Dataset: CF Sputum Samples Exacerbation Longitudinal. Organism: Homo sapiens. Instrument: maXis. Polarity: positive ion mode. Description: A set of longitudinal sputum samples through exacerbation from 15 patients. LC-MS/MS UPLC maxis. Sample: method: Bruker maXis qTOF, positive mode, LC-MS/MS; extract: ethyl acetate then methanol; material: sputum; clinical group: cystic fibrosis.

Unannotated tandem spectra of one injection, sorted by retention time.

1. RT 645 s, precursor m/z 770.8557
TALL, 30-100%: m/z 184.0746, 226.9518, 362.9306, 430.9207, 768.5532
MEDIUM, 5-30%: m/z 120.9665, 124.9970, 146.9789, 150.1285, 164.0094, 294.9366, 347.2468, 430.3075, 431.9250, 439.2294, 498.9064, 599.5006, 627.5354, 631.5684, 632.5753, 670.5739, 687.8923, 705.8810, 725.5106, 726.5061, 745.8177, 756.5557, 768.4855

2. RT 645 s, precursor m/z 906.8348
TALL, 30-100%: m/z 226.9529, 326.0652, 362.9323, 430.9170, 498.9087, 566.8934, 647.5814
MEDIUM, 5-30%: m/z 158.9659, 184.0728, 216.0566, 279.1213, 304.0824, 308.0587, 336.9293, 355.0486, 432.9372, 704.2692, 711.5182, 739.2990, 756.5609, 769.5021, 770.5922, 782.5739, 796.4959, 817.5938, 841.5958, 892.6764, 904.6302

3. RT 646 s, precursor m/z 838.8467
TALL, 30-100%: m/z 226.9539, 362.9271, 430.9175
MEDIUM, 5-30%: m/z 150.9839, 158.9668, 173.0743, 184.0751, 200.9582, 216.9186, 294.9402, 365.0329, 416.2636, 431.9201, 436.9092, 499.8961, 565.3123, 566.8987, 624.8557, 683.5563, 687.4383, 699.4133, 757.5490, 768.6102, 772.4939, 773.5144, 774.5534, 778.6071, 782.5685

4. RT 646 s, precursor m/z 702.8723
TALL, 30-100%: m/z 226.9557, 339.2938
MEDIUM, 5-30%: m/z 127.1175, 135.0045, 150.1267, 158.9687, 159.9738, 184.0695, 185.0813, 227.9585, 228.9592, 247.2477, 266.2871, 279.2687, 294.9437, 296.9513, 298.9231, 313.2689, 323.8849, 362.9257, 401.2239, 430.9085, 443.9385, 565.5300, 573.4948, 682.8176, 699.4501, 699.5897

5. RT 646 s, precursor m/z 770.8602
TALL, 30-100%: m/z 164.0087, 184.0734, 186.0818, 226.9548, 227.9539, 294.9414, 362.9313, 430.9146, 627.5306, 725.5056, 726.5157, 768.5525
MEDIUM, 5-30%: m/z 124.0376, 146.9807, 158.9684, 161.1388, 166.0182, 308.8940, 366.8947, 431.9199, 498.9067, 604.7896, 628.5514, 630.5729, 707.5105, 711.5129, 725.5699, 767.6056

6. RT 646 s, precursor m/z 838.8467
TALL, 30-100%: m/z 158.9653, 226.9563, 362.9323, 430.9235, 498.9104
MEDIUM, 5-30%: m/z 146.9807, 149.0193, 165.0964, 173.0822, 184.0772, 207.9949, 216.9527, 267.2680, 286.9135, 363.9356, 382.3093, 447.9352, 541.3583, 566.8887, 569.3938, 633.5800, 682.7761, 692.8182, 741.9258, 756.5513, 775.5447, 834.6216, 836.6149

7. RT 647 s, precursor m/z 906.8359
TALL, 30-100%: m/z 123.1128, 158.9656, 200.9489, 226.9532, 293.1805, 308.0568, 326.0655, 362.9261, 401.9378, 430.9122, 498.9056, 566.8884, 634.8903, 647.5729, 773.5452, 792.5411, 871.7392
MEDIUM, 5-30%: m/z 184.0701, 218.9241, 283.0231, 290.0403, 353.2284, 568.8905, 702.9072, 732.7227, 746.8290, 772.5245, 775.5336

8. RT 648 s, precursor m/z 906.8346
TALL, 30-100%: m/z 226.9535, 242.9349, 294.9449, 362.9264, 430.9169, 498.9036, 566.8997
MEDIUM, 5-30%: m/z 158.9631, 218.9254, 229.9732, 295.9507, 308.0587, 363.9348, 404.9038, 431.9174, 448.9594, 477.4007, 497.1959, 500.8994, 568.8193, 601.5212, 631.4078, 649.5139, 728.7792, 756.5557, 772.5381, 780.5576, 834.6301

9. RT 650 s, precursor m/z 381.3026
TALL, 30-100%: m/z 106.9474, 107.9686, 175.0330, 175.9453, 275.1601, 362.2359
MEDIUM, 5-30%: m/z 176.0588, 280.1877

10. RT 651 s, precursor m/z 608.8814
TALL, 30-100%: m/z 158.9655, 200.9534
MEDIUM, 5-30%: m/z 109.0944, 111.1243, 123.1172, 135.0022, 226.9543, 266.9818, 270.9837, 283.2694, 290.1521, 295.3005, 296.3240, 302.2147, 317.2147, 336.0057, 336.9298, 337.9200, 377.2518, 521.5845, 539.8036, 542.1134, 552.3182, 554.1439, 565.5962, 577.5100, 578.5435, 606.6165

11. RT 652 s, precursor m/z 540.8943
TALL, 30-100%: m/z 135.0029, 200.9540, 264.2712, 265.9681
MEDIUM, 5-30%: m/z 129.9877, 132.9864, 151.1282, 158.9634, 197.9835, 209.0899, 216.9351, 226.9544, 242.9448, 265.2667, 266.2782, 270.9748, 282.2834, 283.2897, 296.1459, 306.9593, 330.9142, 423.2851, 475.2507, 503.3521, 510.3553, 520.5850, 522.5849, 538.5856

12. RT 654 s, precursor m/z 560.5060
TALL, 30-100%: m/z 226.9540, 373.1924, 560.5033
MEDIUM, 5-30%: m/z 135.0068, 150.1316, 158.9634, 193.0884, 200.9489, 204.0983, 227.9495, 230.9279, 232.8949, 239.1228, 294.9415, 308.9116, 309.9198, 330.8888, 345.2137, 348.9028, 354.9211, 399.2172, 434.8959, 488.8704, 494.8113, 501.4696, 530.8383, 542.5676, 557.4498

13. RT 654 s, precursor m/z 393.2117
TALL, 30-100%: m/z 393.2142
MEDIUM, 5-30%: m/z 116.0513, 150.1316, 164.0827, 203.0222, 279.1759, 350.1790, 391.1976
SHORT, 0-5%: m/z 303.1496

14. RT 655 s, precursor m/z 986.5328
TALL, 30-100%: m/z 226.9555, 362.9312, 782.5701
MEDIUM, 5-30%: m/z 150.1316, 265.9584, 270.9769, 294.9272, 331.2220, 360.1216, 361.2328, 420.9054, 463.8742, 518.8881, 529.3537, 562.4531, 564.9338, 574.9636, 579.9185, 599.8417, 693.8243, 783.5909, 791.5105, 798.6992, 809.6201, 848.5210, 850.5645, 851.5613, 893.6102

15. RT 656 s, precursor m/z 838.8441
TALL, 30-100%: m/z 226.9520, 294.9456, 362.9309, 430.9204, 498.9070
MEDIUM, 5-30%: m/z 106.9618, 146.9852, 158.9668, 200.9544, 207.9988, 228.9603, 243.9416, 293.2896, 308.0447, 336.9257, 425.2117, 431.0179, 431.9398, 488.8748, 546.9293, 560.4866, 564.0873, 566.8992, 567.9083, 631.4478, 667.3001, 674.7548, 776.5607

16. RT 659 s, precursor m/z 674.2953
TALL, 30-100%: m/z 135.0064, 136.1162, 198.9620, 200.9527, 226.9545, 262.9420, 282.2837, 336.9279, 337.2399, 560.5025, 561.5189, 616.5683, 674.2985
MEDIUM, 5-30%: m/z 136.0099, 158.9593, 184.0701, 197.0800, 214.9785, 219.1392, 264.2086, 283.0767, 321.2221, 339.1357, 469.3124, 548.8299, 613.5674, 671.5483, 671.6130

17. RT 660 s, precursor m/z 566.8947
TALL, 30-100%: m/z 158.9646, 226.9546
MEDIUM, 5-30%: m/z 90.9790, 173.1136, 175.1094, 236.2356, 254.2913, 263.1357, 264.2744, 282.7185, 283.3312, 284.3203, 320.9618, 340.8825, 362.9370, 365.1508, 395.3258, 430.8444, 498.2570, 510.5621, 533.3633, 536.3688, 563.5083, 564.3521, 564.6455, 565.2936, 565.3418, 566.8938

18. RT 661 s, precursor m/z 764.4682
TALL, 30-100%: m/z 158.9662, 184.0754, 226.9531
MEDIUM, 5-30%: m/z 120.9670, 125.0014, 159.9662, 176.9843, 185.0773, 227.9543, 354.9066, 441.2296, 560.4986, 561.5062, 563.5486, 627.5408, 707.1453, 761.5860, 761.6255
SHORT, 0-5%: m/z 90.9783, 197.9723, 216.9293, 271.1047, 330.2845, 423.1705, 512.3129, 562.5087, 622.4879, 760.5760

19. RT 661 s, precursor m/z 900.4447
TALL, 30-100%: m/z 226.9538
MEDIUM, 5-30%: m/z 158.9646, 227.9565, 228.9529, 294.9453, 362.9301, 560.5004, 561.5078
SHORT, 0-5%: m/z 150.1316, 283.0265, 360.1896, 361.1954, 361.2731, 363.1826, 363.2067, 365.1362, 436.4725, 489.8830, 564.5412, 617.7648, 626.8801, 693.0434, 696.8156, 701.9050, 715.4413, 850.5861, 856.1906, 897.7080

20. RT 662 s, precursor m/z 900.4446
TALL, 30-100%: m/z 226.9538
MEDIUM, 5-30%: m/z 150.1319, 158.9696, 227.9495, 294.9446, 362.9321, 363.9348, 420.8876, 560.5062, 560.6185
SHORT, 0-5%: m/z 150.9765, 220.1420, 228.9540, 236.2447, 354.9048, 361.1861, 364.1855, 366.0146, 367.1425, 421.9064, 422.8962, 465.2083, 487.9424, 489.9051, 556.8879, 614.8448, 792.5368, 833.5552

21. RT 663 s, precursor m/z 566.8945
TALL, 30-100%: m/z 158.9654, 226.9532
MEDIUM, 5-30%: m/z 90.9809, 91.9784, 159.9738, 161.1262, 172.1774, 227.9595, 228.9542, 262.2576, 264.2706, 282.3220, 325.2223, 367.9132, 434.0021, 463.3557, 506.5363, 563.5054
SHORT, 0-5%: m/z 226.2789, 256.2978, 268.3004, 294.9347, 298.0222, 320.8940, 366.9061, 520.5837, 564.2764, 565.3927

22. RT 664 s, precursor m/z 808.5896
TALL, 30-100%: m/z 146.9845, 150.1284, 184.0755, 226.9563, 749.5184, 750.5141, 808.5917
MEDIUM, 5-30%: m/z 127.1512, 181.0503, 185.0705, 207.9973, 232.9010, 269.1302, 333.9513, 337.2691, 386.2731, 430.9174, 476.8182, 498.9070, 617.7599, 625.5635, 627.5330, 677.9069, 724.5142, 751.5314, 752.5779, 753.5009, 765.7712

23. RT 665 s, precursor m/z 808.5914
TALL, 30-100%: m/z 146.9816, 150.1277, 184.0724, 207.9993, 226.9533, 362.9250, 749.5148, 750.5191, 808.5873
MEDIUM, 5-30%: m/z 124.0177, 158.9653, 191.1794, 227.9525, 265.9676, 271.2227, 332.9846, 333.9659, 336.9184, 337.2895, 430.9261, 523.8687, 526.3176, 625.5168, 627.5272, 643.1136, 750.6083, 782.5794, 806.5712

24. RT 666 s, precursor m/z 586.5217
TALL, 30-100%: m/z 586.5224
MEDIUM, 5-30%: m/z 107.9707, 135.0045, 150.1267, 158.9626, 175.9505, 176.0694, 177.0584, 195.1041, 200.9483, 226.9513, 243.9457, 245.9538, 264.2652, 282.2803, 298.9128, 301.1501, 313.0529, 315.2293, 333.2316, 363.0773, 378.9274, 381.2943, 453.1989, 473.9066, 511.3943, 544.5524, 584.3791

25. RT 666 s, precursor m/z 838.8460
TALL, 30-100%: m/z 226.9537, 362.9337, 430.9225, 498.9009
MEDIUM, 5-30%: m/z 158.9659, 200.9489, 265.9714, 294.9391, 295.9473, 362.0390, 363.9323, 364.9403, 494.5622, 499.9133, 540.9139, 566.8738, 566.9041, 626.5264, 728.0004, 772.5336, 773.5286, 774.5640, 775.5293, 776.5870, 782.5743, 785.5029, 835.5790, 838.8557

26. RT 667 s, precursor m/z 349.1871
TALL, 30-100%: m/z 349.1846
MEDIUM, 5-30%: m/z 186.9978, 262.2648, 291.1531, 332.2587
SHORT, 0-5%: m/z 134.8519

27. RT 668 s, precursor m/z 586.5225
TALL, 30-100%: m/z 586.5236
MEDIUM, 5-30%: m/z 135.0137, 158.9648, 176.0641, 200.9545, 202.9910, 215.0515, 217.9505, 241.9966, 243.9495, 253.8916, 271.9869, 289.1461, 312.0501, 404.9359, 426.2055, 437.9082, 443.4438, 526.4409, 529.3950, 544.5210, 554.8703, 567.8609, 579.2234, 583.4462, 583.5231, 584.5042, 584.7256

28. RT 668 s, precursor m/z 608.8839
TALL, 30-100%: m/z 158.9698, 200.9550, 336.9314
MEDIUM, 5-30%: m/z 130.0014, 135.0056, 167.0584, 223.0959, 226.0066, 226.9505, 230.0819, 242.9231, 247.2758, 268.9708, 270.9834, 282.3235, 283.3312, 284.2901, 355.0652, 404.8901, 407.2098, 420.8687, 430.9296, 454.4921, 466.8839, 493.5636, 538.6066, 566.4201, 576.3723

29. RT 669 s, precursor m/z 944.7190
TALL, 30-100%: m/z 173.1136, 430.9164, 566.8934, 584.5716, 602.5953, 603.5903, 790.5477, 808.5871, 926.7031, 940.6942, 942.6807
MEDIUM, 5-30%: m/z 226.9513, 238.9904, 294.9455, 378.9003, 401.9513, 466.1359, 494.5681, 540.9278, 576.8693, 586.5194, 620.5990, 743.3522, 767.5842, 771.8082, 809.5178, 809.6007, 880.7291

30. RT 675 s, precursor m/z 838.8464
TALL, 30-100%: m/z 173.0788, 175.1250, 177.1421, 226.9544, 362.9303, 430.9159, 498.9086
MEDIUM, 5-30%: m/z 136.1075, 146.0820, 158.9685, 173.1114, 173.2052, 174.0837, 174.1232, 179.1647, 184.0836, 207.9936, 431.9315, 477.2659, 501.9689, 566.8992, 686.4785, 731.2635, 767.5994, 772.5331, 775.5004, 776.6240, 782.5294

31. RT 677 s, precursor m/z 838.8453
TALL, 30-100%: m/z 173.0787, 226.9529, 362.9304, 430.9204, 498.9010
MEDIUM, 5-30%: m/z 135.0022, 158.9678, 174.0807, 175.1269, 176.1433, 178.1577, 200.9508, 228.9589, 319.0677, 431.9197, 456.8882, 490.3104, 499.9111, 570.8777, 611.8777, 613.8336, 634.8781, 655.5892, 748.5051, 756.5405, 782.5104, 835.6041, 836.5228

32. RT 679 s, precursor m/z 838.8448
TALL, 30-100%: m/z 226.9541, 362.9297, 430.9197
MEDIUM, 5-30%: m/z 100.1158, 158.9655, 173.0816, 175.1260, 177.1220, 227.9522, 294.9403, 300.8738, 336.9330, 355.0598, 363.9407, 402.9399, 434.9106, 498.9048, 499.9333, 502.8879, 515.8913, 566.9107, 567.9131, 685.4351, 708.4955, 772.5432, 782.7944, 795.3057, 835.5157

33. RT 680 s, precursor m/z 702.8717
TALL, 30-100%: m/z 226.9532, 362.9302
MEDIUM, 5-30%: m/z 135.0068, 158.9683, 228.9645, 242.9449, 279.2756, 294.1355, 294.9404, 339.2938, 364.2901, 430.9201
SHORT, 0-5%: m/z 120.9626, 184.0755, 221.1175, 227.9586, 243.9478, 336.9403, 339.3300, 340.3037, 341.3163, 378.8925, 458.2419, 507.8271, 556.1039, 566.8891, 569.8925, 590.8002

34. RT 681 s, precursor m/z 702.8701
TALL, 30-100%: m/z 226.9534, 362.9302
MEDIUM, 5-30%: m/z 135.0068, 158.9646, 172.0390, 227.9550, 228.9634, 294.9431, 339.2923, 347.1318, 364.2640, 366.9175, 430.9171, 563.5297
SHORT, 0-5%: m/z 123.1128, 146.9831, 292.9284, 293.1022, 308.2997, 340.2949, 469.9248, 474.9297, 498.9053, 511.3899, 564.5365, 632.6085, 699.4941, 699.5922

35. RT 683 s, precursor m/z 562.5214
TALL, 30-100%: m/z 562.5221
MEDIUM, 5-30%: m/z 134.9999, 150.1267, 158.9635, 164.9890, 201.1097, 216.9322, 225.0203, 226.9537, 242.9262, 243.9447, 330.8780, 348.8917, 360.9681, 375.2174, 428.3158, 433.2313, 434.3505, 475.8496, 515.3490, 522.5986, 555.0250, 557.7430, 559.4788, 560.3500, 560.4866, 560.5243, 560.8447

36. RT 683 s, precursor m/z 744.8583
TALL, 30-100%: m/z 184.0732, 200.9535, 226.9540, 265.9608, 336.9268, 605.5535, 606.5662
MEDIUM, 5-30%: m/z 150.1350, 185.0867, 227.9615, 264.9208, 265.2578, 268.9568, 270.9277, 270.9779, 294.9396, 337.2838, 338.9379, 362.9214, 381.2982, 401.9298, 404.9187, 427.1839, 498.8881, 544.1217, 562.5097, 592.8870, 601.5490

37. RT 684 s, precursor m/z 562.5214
TALL, 30-100%: m/z 562.5225
MEDIUM, 5-30%: m/z 123.0422, 135.0022, 158.9609, 197.9835, 198.9508, 200.9602, 211.1006, 218.9212, 226.9529, 236.0949, 271.1145, 284.2968, 289.1766, 337.9164, 389.2672, 420.9095, 459.2394, 493.3116, 520.5986, 530.8475, 545.4130, 559.2858, 559.4235, 559.5089, 560.4112, 560.5169, 560.5443

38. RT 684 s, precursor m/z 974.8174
TALL, 30-100%: m/z 226.9541, 362.9289, 430.9238, 498.9059, 566.8950, 629.6172, 702.8752
MEDIUM, 5-30%: m/z 134.9929, 158.9639, 216.9263, 294.9372, 295.9370, 309.1215, 499.9177, 526.9342, 629.6562, 630.5929, 634.8917, 636.8755, 685.4412, 723.8180, 756.5797, 782.5751, 783.5861, 794.7501, 840.4935, 850.5861, 865.7501

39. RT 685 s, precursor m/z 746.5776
TALL, 30-100%: m/z 184.0726, 226.9583, 270.9803, 336.9285, 494.5631, 605.5533, 606.5568
MEDIUM, 5-30%: m/z 120.9714, 159.9738, 200.9569, 227.9555, 242.9510, 265.2481, 268.9410, 294.9371, 296.9924, 337.9420, 338.9680, 379.2451, 404.9184, 510.8904, 512.9663, 535.7192, 565.4495, 607.5878, 612.8577, 702.7014, 744.8250

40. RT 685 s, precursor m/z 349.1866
TALL, 30-100%: m/z 349.1867
MEDIUM, 5-30%: m/z 199.1530, 201.1069, 319.2135, 347.1578

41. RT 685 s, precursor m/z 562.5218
TALL, 30-100%: m/z 562.5240
MEDIUM, 5-30%: m/z 135.0068, 137.0681, 146.9855, 158.9674, 226.9547, 231.0519, 269.9459, 282.2837, 283.1135, 305.8932, 341.1619, 348.3120, 352.8956, 362.9294, 379.9160, 423.1786, 442.2921, 498.3104, 512.8356, 517.4203, 528.3148, 559.4005, 559.5494, 560.1286, 560.5006, 560.5321, 560.5903

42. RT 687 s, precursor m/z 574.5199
TALL, 30-100%: m/z 574.5188
MEDIUM, 5-30%: m/z 158.9652, 174.9541, 178.1007, 197.9751, 212.1023, 216.9224, 226.9470, 228.9572, 231.0126, 243.9478, 265.9681, 270.9769, 304.9785, 313.0071, 319.1495, 325.2008, 334.0859, 357.1329, 368.9026, 371.1613, 372.1512, 432.3908, 488.8528, 539.3135, 571.5138, 572.5229, 572.5562

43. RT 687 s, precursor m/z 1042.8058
TALL, 30-100%: m/z 294.9450, 430.9198, 498.9148, 566.8948, 634.8783, 635.8958, 702.8726, 770.8592
MEDIUM, 5-30%: m/z 226.9510, 266.9720, 270.9867, 311.1683, 362.9267, 431.9233, 469.9593, 591.5018, 655.8237, 686.5984, 702.7964, 711.7996, 756.5579, 768.4833, 774.6028, 775.5392, 782.5889, 808.6290, 831.7922, 938.8052

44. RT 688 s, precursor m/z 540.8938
TALL, 30-100%: m/z 200.9548, 226.9521
MEDIUM, 5-30%: m/z 97.1079, 129.9891, 132.9887, 135.0024, 140.9561, 158.9667, 197.9787, 201.0081, 255.0981, 256.2631, 264.2777, 265.9632, 266.2846, 267.9615, 268.2971, 277.2571, 284.2962, 333.9622, 413.2764, 482.5063, 488.8440, 492.8211, 506.5542, 522.5352, 524.5339, 539.1611

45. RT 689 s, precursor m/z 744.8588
TALL, 30-100%: m/z 200.9553, 226.9522, 265.9642, 270.9788, 336.9305, 404.9174, 605.5589
MEDIUM, 5-30%: m/z 146.9782, 158.9641, 184.0748, 201.9630, 337.9274, 338.9672, 362.8347, 362.9269, 365.9256, 405.0880, 408.8902, 446.8913, 472.9150, 483.3242, 494.1696, 514.8838, 600.5048, 606.5685, 607.5626, 681.4610, 709.4334

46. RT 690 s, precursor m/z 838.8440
TALL, 30-100%: m/z 226.9532, 362.9321, 430.9186, 498.9059
MEDIUM, 5-30%: m/z 153.0524, 158.9651, 174.9672, 177.0716, 184.0740, 271.0260, 294.9456, 310.9016, 311.1051, 323.1368, 341.0590, 362.7740, 412.1605, 494.5413, 550.9207, 563.5486, 566.8804, 575.5221, 748.8862, 756.5289, 774.5287, 835.4813, 835.5330, 836.6609

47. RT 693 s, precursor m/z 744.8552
TALL, 30-100%: m/z 184.0763, 226.9524, 430.9153, 469.9336, 472.9096, 605.5579, 606.5627
MEDIUM, 5-30%: m/z 158.9634, 185.0786, 200.9545, 218.9183, 265.9730, 362.9345, 401.9218, 404.9164, 413.2845, 424.8548, 464.3330, 474.9532, 475.9972, 500.9127, 537.9289, 540.8904, 605.8227, 605.9403, 608.8801, 668.2773, 676.5810

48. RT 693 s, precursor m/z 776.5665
TALL, 30-100%: m/z 158.9633, 164.0081, 362.9239, 733.5325, 773.5563, 776.5686
MEDIUM, 5-30%: m/z 113.1348, 150.1243, 159.9687, 184.0786, 225.0114, 294.9474, 336.9386, 356.2834, 366.9023, 384.2730, 387.2992, 405.9096, 420.9095, 439.2085, 496.5704, 507.1277, 572.8134, 608.8812, 613.5809, 635.5854, 728.8598, 774.5305

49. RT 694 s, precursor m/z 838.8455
TALL, 30-100%: m/z 158.9667, 226.9532, 362.9282, 430.9178, 498.9067, 566.8890
MEDIUM, 5-30%: m/z 168.9881, 184.0728, 270.9720, 294.9415, 336.9476, 363.9220, 364.9493, 378.9042, 397.2354, 431.9266, 499.0437, 499.9136, 519.0740, 524.8713, 548.8206, 634.8870, 647.8210, 772.5247, 776.6037, 782.5765, 798.9299, 838.8557

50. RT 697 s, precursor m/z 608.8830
TALL, 30-100%: m/z 129.9887, 135.0042, 200.9542, 226.9575, 265.9708
MEDIUM, 5-30%: m/z 130.9858, 132.9864, 133.0048, 142.1543, 157.0970, 158.9661, 159.9712, 197.9779, 201.9602, 248.9373, 249.1131, 257.1205, 268.9374, 270.9881, 282.3171, 282.9863, 291.1157, 320.8976, 336.9248, 378.8770, 576.8741, 606.4450, 606.4842

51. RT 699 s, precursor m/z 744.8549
TALL, 30-100%: m/z 430.9259, 469.9315, 472.9067, 540.8890, 605.5548, 606.5583, 702.3290
MEDIUM, 5-30%: m/z 184.0798, 200.9503, 207.0803, 226.9571, 270.0015, 277.9701, 339.2897, 401.9383, 404.9200, 405.9231, 431.9233, 474.9123, 474.9559, 475.9755, 542.9339, 566.9010, 583.9125, 605.9221, 607.5551, 703.3235, 723.8769
